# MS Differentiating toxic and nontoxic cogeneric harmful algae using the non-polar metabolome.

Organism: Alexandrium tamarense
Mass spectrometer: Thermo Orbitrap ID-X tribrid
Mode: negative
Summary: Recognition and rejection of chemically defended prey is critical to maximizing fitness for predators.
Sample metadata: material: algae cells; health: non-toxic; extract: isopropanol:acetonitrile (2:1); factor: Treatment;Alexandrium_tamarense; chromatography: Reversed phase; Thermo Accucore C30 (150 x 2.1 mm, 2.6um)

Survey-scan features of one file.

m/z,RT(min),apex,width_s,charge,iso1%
727.496,5.06,9.5e4,7,-,-
180.989,5.06,8.0e4,18,-,-
771.483,5.07,1.7e5,6,1,41
259.002,5.07,1.5e5,46,-,-
1069.662,5.07,1.2e5,4,1,68
192.989,5.07,1.2e5,32,-,-
467.014,5.07,9.4e4,50,-,-
326.988,5.07,8.3e4,21,-,-
677.583,5.08,3.6e5,6,1,52
703.496,5.08,3.1e5,4,1,39
391.001,5.08,1.4e5,46,-,-
483.009,5.08,9.6e4,16,-,-
244.986,5.08,9.1e4,27,-,-
401.005,5.08,8.7e4,20,-,-
440.998,5.08,8.6e4,17,-,-
702.500,5.08,7.8e4,6,-,-
787.558,5.09,4.1e5,4,1,44
291.008,5.09,1.4e5,39,-,-
855.545,5.09,1.0e5,6,1,68
972.715,5.09,8.3e4,8,-,-
547.022,5.09,8.0e4,29,-,-
485.005,5.09,7.2e4,46,-,-
1005.683,5.10,1.3e5,4,1,70
419.032,5.10,1.1e5,37,-,-
316.948,5.10,7.2e4,24,-,-
254.987,5.11,7.6e4,62,-,-
662.536,5.12,1.1e5,5,1,48
242.987,5.12,9.6e4,33,-,-
351.008,5.12,8.6e4,6,-,-
801.565,5.12,8.5e4,6,-,-
771.587,5.12,8.0e4,5,1,44
813.573,5.12,7.7e4,5,-,-
382.994,5.12,6.9e4,21,-,-
1005.635,5.13,1.9e5,5,1,59
1173.292,5.13,1.8e5,5,1,105
730.524,5.13,9.4e4,4,1,45
1035.643,5.14,4.3e5,6,-,-
844.607,5.14,2.0e5,5,1,48
373.010,5.14,1.6e5,44,-,-
337.029,5.14,1.0e5,50,-,-
320.998,5.14,8.1e4,47,-,-
593.082,5.14,7.5e4,26,-,-
341.004,5.15,1.9e5,32,-,-
355.019,5.15,1.5e5,46,-,-
273.017,5.15,9.8e4,31,-,-
315.007,5.15,7.9e4,45,-,-
693.579,5.15,7.5e4,4,-,-
951.513,5.16,7.5e4,6,1,55
415.021,5.16,7.0e4,48,-,-
437.023,5.17,1.3e5,43,-,-
241.011,5.17,1.0e5,31,-,-
305.023,5.17,8.7e4,31,-,-
1080.698,5.17,1.7e5,4,1,73
805.668,5.17,1.6e5,5,1,46
368.999,5.18,8.5e4,18,-,-
691.563,5.19,3.3e5,6,1,40
652.513,5.19,1.7e5,4,1,39
323.013,5.19,1.5e5,33,-,-
561.036,5.19,7.7e4,46,-,-
1249.652,5.20,1.0e5,6,1,51
698.503,5.20,9.6e4,4,1,42
921.541,5.20,8.9e4,6,1,68
753.555,5.21,1.9e5,4,1,56
853.554,5.21,1.9e5,4,1,54
613.331,5.21,1.7e5,5,2,68
831.572,5.21,1.5e5,3,1,54
695.503,5.22,3.4e5,4,1,44
1436.166,5.22,1.4e5,3,1,81
511.485,5.22,9.0e4,5,-,-
817.504,5.22,7.9e4,2,-,-
351.008,5.22,7.1e4,6,-,-
411.384,5.23,1.1e5,4,-,-
749.534,5.23,9.7e4,4,1,58
844.571,5.23,8.3e4,5,1,81
449.007,5.23,7.2e4,3,-,-
598.516,5.23,7.1e4,2,-,-
571.497,5.24,2.0e5,4,1,44
981.523,5.24,1.9e5,4,1,79
1044.600,5.24,1.3e5,3,1,53
642.531,5.24,1.2e5,4,1,38
731.594,5.24,1.0e5,3,1,40
1624.258,5.24,1.0e5,3,-,-
940.645,5.24,1.0e5,4,-,-
1086.649,5.24,9.3e4,3,1,71
638.536,5.24,7.8e4,5,-,-
991.581,5.24,7.3e4,3,-,-
1018.660,5.25,4.2e5,4,1,63
635.489,5.25,2.4e5,3,1,55
1279.974,5.25,1.3e5,3,1,108
1252.977,5.25,1.3e5,3,-,-
667.515,5.25,8.3e4,4,-,-
401.005,5.25,7.3e4,3,-,-
625.460,5.25,7.2e4,4,-,-
1626.110,5.26,2.6e5,4,1,129
1490.057,5.26,2.2e5,3,1,139
984.543,5.26,1.1e5,3,-,-
1021.591,5.26,8.2e4,3,1,86
1011.571,5.26,7.6e4,2,1,51
1542.023,5.27,1.8e5,3,1,97
746.487,5.27,1.7e5,4,-,-
969.556,5.27,7.7e4,4,1,59
727.494,5.27,7.6e4,6,-,-
1859.204,5.28,1.7e5,4,1,140
1089.505,5.28,1.6e5,4,1,54
1684.081,5.28,1.2e5,5,1,134
826.569,5.29,1.5e5,4,1,51
793.474,5.29,1.2e5,3,1,47
669.467,5.29,8.1e4,2,-,-
1836.063,5.30,3.9e5,5,1,108
173.435,5.30,1.8e5,4,-,-
749.467,5.30,8.6e4,5,-,-
1086.533,5.30,7.6e4,6,-,-
1050.546,5.30,1.4e5,6,1,75
1930.048,5.30,1.1e5,6,1,175
1036.530,5.30,1.0e5,4,1,74
1861.055,5.30,8.7e4,4,-,-
945.203,5.30,8.2e4,6,-,-
970.519,5.31,4.1e5,3,-,-
1024.518,5.31,2.8e5,7,1,53
997.519,5.31,1.6e5,9,1,62
764.581,5.31,1.2e5,6,-,-
1042.512,5.31,1.0e5,6,-,-
1028.496,5.31,9.8e4,5,-,-
1027.494,5.31,8.3e4,7,-,-
348.992,5.31,7.7e4,6,-,-
1699.093,5.31,7.7e4,6,1,137
1065.512,5.32,2.1e5,4,1,75
1008.535,5.32,1.6e5,5,1,97
1085.530,5.32,1.2e5,4,-,-
952.518,5.32,9.8e4,8,-,-
200.859,5.32,9.3e4,6,-,-
967.508,5.32,9.2e4,8,-,-
1053.523,5.32,9.0e4,5,-,-
212.911,5.32,8.1e4,7,-,-
961.962,5.32,7.6e4,6,-,-
946.194,5.32,7.4e4,4,-,-
1053.455,5.33,9.7e4,3,-,-
1103.520,5.33,7.1e4,6,-,-
994.634,5.34,1.1e5,3,1,62
1069.667,5.34,9.0e4,4,-,-
1041.510,5.35,1.4e5,8,-,-
664.309,5.35,7.3e4,5,-,-
884.564,5.36,4.0e5,3,1,50
1793.097,5.36,7.3e4,3,1,129
479.090,5.36,7.1e4,3,-,-
722.503,5.37,1.3e5,3,-,-
1517.057,5.37,1.2e5,3,1,140
598.497,5.38,1.2e5,5,-,-
599.500,5.38,1.1e5,2,-,-
676.513,5.38,1.0e5,3,-,-
570.510,5.38,8.2e4,4,-,-
280.983,5.38,7.6e4,3,-,-
1741.102,5.39,1.8e5,4,-,-
800.626,5.39,1.5e5,4,1,61
775.558,5.39,1.4e5,4,-,-
1742.106,5.40,3.4e5,3,1,44
685.505,5.40,3.0e5,6,1,67
626.536,5.40,2.4e5,4,1,46
929.493,5.40,1.8e5,4,1,84
796.503,5.40,1.6e5,8,-,-
985.539,5.40,1.5e5,8,1,66
975.533,5.40,1.1e5,7,-,-
1608.033,5.40,9.2e4,5,-,-
987.561,5.40,8.9e4,4,-,-
986.558,5.40,8.6e4,4,-,-
905.652,5.40,7.8e4,5,-,-
740.514,5.40,7.1e4,3,-,-
1850.046,5.41,2.9e5,2,1,80
843.490,5.41,1.8e5,6,1,56
173.436,5.41,1.6e5,13,-,-
1354.005,5.41,1.6e5,4,1,121
1533.052,5.41,8.8e4,3,1,117
1002.553,5.41,7.4e4,3,-,-
777.510,5.41,7.1e4,7,-,-
1908.066,5.41,1.1e5,3,1,176
170.833,5.41,1.0e5,6,-,-
986.513,5.42,3.4e5,4,1,85
1848.045,5.42,2.4e5,4,1,164
923.518,5.42,1.6e5,3,1,76
1869.054,5.42,1.5e5,4,1,130
579.027,5.42,1.1e5,30,-,-
1066.540,5.42,9.0e4,4,1,72
350.988,5.42,8.4e4,29,-,-
865.482,5.42,8.3e4,3,1,75
791.545,5.43,3.7e5,5,1,54
915.552,5.43,3.0e5,4,1,46
870.565,5.43,2.8e5,6,-,-
923.506,5.43,1.3e5,7,1,93
1013.514,5.43,1.3e5,6,1,87
1609.036,5.43,1.1e5,6,-,-
818.564,5.43,1.1e5,4,-,-
1566.967,5.43,8.3e4,45,-,-
775.513,5.43,7.7e4,5,-,-
776.515,5.43,7.5e4,6,-,-
1218.705,5.43,7.3e4,4,-,-
691.599,5.44,2.1e5,7,1,52
1726.103,5.44,1.3e5,3,-,-
719.483,5.44,1.1e5,7,-,-
746.502,5.44,9.1e4,6,-,-
168.836,5.44,8.8e4,7,-,-
